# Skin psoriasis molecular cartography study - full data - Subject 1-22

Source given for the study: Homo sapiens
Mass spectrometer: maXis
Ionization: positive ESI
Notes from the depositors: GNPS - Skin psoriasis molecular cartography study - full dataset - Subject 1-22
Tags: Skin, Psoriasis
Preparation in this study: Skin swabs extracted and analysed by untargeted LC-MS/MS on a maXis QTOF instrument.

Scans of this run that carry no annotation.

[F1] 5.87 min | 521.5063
176.1304,"48"
184.1316,"40"
256.9713,"65"
257.9186,"29"
267.1629,"32"
333.9153,"47"
370.7668,"39"
397.1702,"33"
453.9497,"37"
459.3107,"35"
461.7766,"35"
462.9650,"48"
470.4893,"37"
480.5029,"79"
480.7644,"100"
481.0042,"55"
481.2702,"57"
498.4690,"54"
500.0370,"50"
507.4911,"61"
507.9945,"45"
517.4882,"53"

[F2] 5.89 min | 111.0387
79.0211,"74"
87.0107,"62"
88.0249,"100"
95.0781,"74"
99.0156,"97"
102.0359,"61"
105.0133,"12"

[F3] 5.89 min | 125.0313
89.9917,"97"
106.9637,"100"
125.0294,"36"

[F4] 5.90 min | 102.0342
79.0190,"100"
83.0223,"10"
88.0238,"52"
92.0419,"23"
97.0261,"22"

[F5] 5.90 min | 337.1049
123.1117,"42"
147.0795,"79"
149.0461,"84"
167.0354,"69"
223.9593,"78"
234.9286,"57"
278.8958,"55"
280.1654,"70"
285.1151,"69"
291.1215,"67"
297.1082,"100"
301.1274,"52"
314.0724,"69"
314.8833,"72"
319.2834,"45"

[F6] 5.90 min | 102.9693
88.0232,"100"
88.1138,"13"
88.9143,"11"
97.0295,"43"

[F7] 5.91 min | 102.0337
79.0185,"26"
88.0093,"22"
88.0234,"100"
91.0281,"15"
97.0298,"65"
97.0753,"6"
97.0930,"9"
100.0346,"28"

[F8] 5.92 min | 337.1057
95.0451,"41"
167.1407,"20"
192.8844,"37"
206.9362,"35"
212.0173,"35"
277.9835,"21"
294.9020,"35"
308.0070,"5"
314.3261,"64"
315.9106,"50"
331.2217,"42"
332.8699,"28"
337.1056,"100"

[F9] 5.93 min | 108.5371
77.9980,"49"
87.0025,"100"
89.9370,"22"
89.9596,"51"
94.0418,"52"
96.0107,"39"
97.0303,"59"
105.9012,"28"

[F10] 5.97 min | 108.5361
77.9997,"100"
78.0524,"17"
102.0277,"66"
107.0170,"35"

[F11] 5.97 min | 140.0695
82.9444,"30"
102.9656,"37"
140.0665,"100"

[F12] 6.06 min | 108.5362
97.5125,"14"
98.5120,"100"
98.8125,"5"
99.6779,"3"
106.2369,"12"

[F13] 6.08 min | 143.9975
84.9626,"100"
102.9676,"50"
107.0540,"35"
125.9869,"19"

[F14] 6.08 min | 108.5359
87.0032,"41"
97.5165,"20"
98.2304,"4"
98.5114,"100"
106.5179,"8"
108.5381,"19"

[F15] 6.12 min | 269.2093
125.1293,"9"
149.1334,"7"
175.0950,"9"
175.1582,"3"
194.1288,"12"
203.0963,"11"
212.1388,"13"
224.9092,"9"
229.2138,"11"
229.9970,"10"
233.1584,"12"
239.0445,"4"
246.9340,"12"
248.0192,"9"
251.2323,"9"
269.2069,"100"

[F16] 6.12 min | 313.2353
130.0604,"18"
149.0565,"30"
244.9667,"18"
249.1444,"20"
257.2676,"15"
273.0009,"13"
279.2277,"9"
289.0389,"5"
289.1741,"11"
299.2534,"11"
311.2652,"12"
313.2372,"100"

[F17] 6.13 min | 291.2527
80.9469,"27"
85.1019,"39"
89.0605,"100"
133.0886,"61"
151.0941,"46"
171.1454,"37"
197.1317,"43"
235.1356,"38"

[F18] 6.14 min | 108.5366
90.9541,"6"
97.5185,"100"
98.5096,"41"

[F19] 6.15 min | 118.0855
99.0439,"14"
118.0859,"100"

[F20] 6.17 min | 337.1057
123.0632,"4"
158.9648,"15"
203.0227,"10"
212.9939,"14"
213.1883,"18"
233.1523,"23"
235.1601,"15"
254.1080,"19"
262.0600,"20"
265.9457,"21"
269.7034,"18"
286.8733,"14"
293.1294,"18"
318.3036,"16"
319.2868,"16"
323.2026,"10"
335.2753,"18"
337.1028,"100"

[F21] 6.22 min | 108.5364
89.5038,"17"
90.5242,"52"
97.5125,"55"
98.0128,"63"
98.5126,"100"

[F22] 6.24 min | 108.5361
96.0069,"52"
97.5145,"46"
98.5106,"100"
98.5736,"11"
98.6743,"21"
99.5272,"65"
104.0153,"52"

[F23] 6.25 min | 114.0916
80.9308,"6"
114.0913,"100"

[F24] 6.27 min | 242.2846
220.8876,"43"
242.2840,"100"

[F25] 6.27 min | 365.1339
197.0592,"5"
210.8552,"24"
229.1687,"14"
236.9529,"16"
238.1479,"35"
273.2802,"3"
289.0795,"18"
307.0864,"29"
308.0068,"18"
308.9775,"13"
329.2202,"27"
359.2589,"20"
365.1314,"100"

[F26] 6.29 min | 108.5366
87.0032,"43"
98.5119,"100"

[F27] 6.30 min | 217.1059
161.0015,"44"
217.1046,"100"

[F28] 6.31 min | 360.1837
105.0340,"60"
144.9966,"29"
163.0755,"100"
165.0781,"19"
189.1532,"7"
196.8834,"32"
234.0244,"14"
291.9903,"21"
295.1683,"26"
300.8479,"10"
301.1963,"12"
304.2851,"26"
331.2144,"11"
341.2312,"12"
358.2198,"34"

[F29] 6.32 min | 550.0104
132.9694,"37"
216.9521,"45"
228.9491,"66"
288.9343,"36"
298.9132,"39"
299.9279,"36"
300.9100,"55"
306.9716,"43"
318.8039,"36"
338.1096,"46"
339.9691,"47"
365.1397,"40"
385.8342,"35"
388.9566,"28"
414.8583,"28"
414.9353,"31"
483.2697,"30"
510.0038,"32"
526.9958,"100"
527.5032,"50"
531.5105,"46"
540.5115,"45"

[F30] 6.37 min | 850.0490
99.0794,"40"
140.0671,"37"
154.0184,"46"
207.0561,"41"
226.9439,"41"
311.9090,"35"
337.2070,"45"
348.9936,"36"
438.7709,"33"
452.9544,"42"
473.2267,"36"
523.9656,"36"
540.7621,"37"
563.9629,"36"
573.2969,"35"
647.1393,"54"
675.9675,"32"
694.9960,"42"
723.5471,"37"
741.6638,"31"
807.9922,"100"
809.0034,"61"

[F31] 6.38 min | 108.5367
87.0039,"97"
96.0059,"100"
98.0137,"86"
107.0170,"76"

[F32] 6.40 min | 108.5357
86.0084,"100"
87.0032,"93"
97.0086,"100"
98.0216,"89"

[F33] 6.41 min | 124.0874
91.0261,"56"
97.0302,"36"
99.0240,"39"
100.0299,"47"
124.0853,"100"

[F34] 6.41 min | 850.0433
117.0903,"55"
233.1673,"44"
249.8947,"48"
363.0706,"47"
371.1531,"54"
406.1860,"37"
409.1764,"55"
430.8781,"55"
493.3288,"49"
619.1603,"53"
675.9572,"44"
676.9913,"38"
699.0372,"63"
763.9720,"58"
792.0061,"54"
792.0676,"55"
800.6396,"45"
803.7590,"47"
808.0082,"100"
808.9900,"40"
809.0316,"52"
829.3956,"48"

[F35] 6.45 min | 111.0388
74.9798,"64"
79.0178,"97"
87.0047,"100"
88.0229,"69"
97.0298,"90"
98.8975,"41"
100.0316,"89"
109.0399,"100"
111.0398,"53"

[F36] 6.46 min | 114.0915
92.5403,"22"
114.0913,"100"

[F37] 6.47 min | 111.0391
87.0014,"66"
88.0242,"86"
91.0205,"64"
97.0068,"55"
99.0152,"100"
108.0168,"47"

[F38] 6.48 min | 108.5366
87.0014,"55"
90.9503,"52"
98.0138,"100"
98.0867,"27"
98.8560,"18"

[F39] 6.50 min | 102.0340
79.0249,"39"
88.0220,"100"
88.8787,"15"
97.0263,"30"

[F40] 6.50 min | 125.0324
84.9571,"100"

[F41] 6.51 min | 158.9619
97.9705,"64"
98.0689,"55"
98.9925,"62"
117.0559,"100"
131.9672,"29"
141.9605,"31"
142.1074,"56"
153.9544,"51"

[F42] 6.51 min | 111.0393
79.0161,"71"
88.0261,"82"
96.8952,"49"
97.0294,"100"
97.0714,"20"
99.0142,"68"
100.0117,"75"
102.0378,"100"
106.0117,"78"

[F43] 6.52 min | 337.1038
100.0733,"15"
124.1461,"23"
136.0682,"24"
212.0143,"38"
217.1248,"20"
220.9112,"18"
228.8768,"20"
280.8943,"30"
286.8664,"20"
319.2227,"20"
320.2820,"17"
335.2242,"6"
337.1074,"100"

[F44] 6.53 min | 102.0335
78.9472,"23"
79.0172,"100"
79.0656,"25"
81.0184,"36"
88.0204,"48"
97.0283,"42"

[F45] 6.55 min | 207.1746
82.9443,"34"
120.0429,"36"
139.0479,"36"
151.0745,"38"
151.1081,"100"
167.0660,"37"
170.9737,"38"

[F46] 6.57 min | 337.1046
80.9432,"95"
205.1353,"100"
251.0998,"68"
306.9747,"68"
335.1839,"62"
335.2531,"86"

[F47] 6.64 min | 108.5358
88.5061,"31"
89.9614,"23"
97.5145,"35"
98.5108,"100"

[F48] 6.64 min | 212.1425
109.0793,"2"
149.9356,"15"
153.0430,"12"
168.0825,"24"
170.0976,"25"
170.9582,"11"
177.0444,"16"
178.9168,"23"
183.1751,"23"
193.0030,"18"
195.0049,"19"
195.1216,"16"
212.1451,"100"

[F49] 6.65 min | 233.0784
110.0073,"19"
167.9511,"48"
174.0889,"42"
191.0086,"39"
207.1134,"13"
217.1072,"36"
233.0771,"100"

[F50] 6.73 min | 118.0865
79.6712,"34"
94.2173,"33"
118.0860,"100"

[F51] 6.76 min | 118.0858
118.0863,"100"
118.1049,"18"
118.3262,"4"

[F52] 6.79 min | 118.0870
118.0864,"100"
118.1231,"31"
118.1382,"8"
118.4236,"4"

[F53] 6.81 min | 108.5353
89.5039,"52"
97.5146,"54"
97.7817,"12"
98.0119,"35"
98.5117,"100"

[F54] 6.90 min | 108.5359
87.0051,"50"
89.5095,"46"
98.5119,"100"

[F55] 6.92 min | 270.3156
80.9487,"18"
99.1171,"13"
135.0036,"18"
181.8297,"9"
223.0230,"20"
227.8795,"16"
233.0825,"19"
264.3079,"21"
270.3183,"100"

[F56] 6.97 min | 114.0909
97.0635,"36"
114.0924,"100"

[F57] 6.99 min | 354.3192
90.9712,"38"
136.1099,"39"
138.9096,"48"
142.0955,"43"
147.1179,"43"
201.1517,"39"
226.9560,"37"
238.1049,"35"
256.1846,"42"
288.9156,"44"
297.0770,"40"
306.8704,"43"
308.2929,"37"
312.2578,"50"
321.1364,"42"
331.2090,"35"
331.3035,"100"
331.3481,"55"
333.2180,"37"
334.9221,"37"
349.2612,"44"
352.3217,"49"

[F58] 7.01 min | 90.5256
79.0178,"63"
88.0205,"100"

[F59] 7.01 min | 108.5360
86.0048,"24"
97.0068,"26"
97.5146,"53"
98.0099,"7"
98.5121,"100"
98.7947,"7"

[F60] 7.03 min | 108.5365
93.0421,"41"
96.0050,"8"
98.0135,"65"
98.5136,"100"
98.7000,"17"

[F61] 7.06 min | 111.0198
79.0161,"86"
86.9995,"29"
88.0261,"100"
96.0069,"95"
97.0303,"91"
99.0117,"98"
100.0316,"21"
102.0278,"32"
109.0148,"91"

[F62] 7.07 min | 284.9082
85.1001,"68"
148.9368,"68"
151.0208,"100"
200.8587,"34"
216.9169,"72"
242.1404,"68"
267.1921,"95"
267.2636,"68"

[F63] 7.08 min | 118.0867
99.9442,"13"
118.0862,"100"
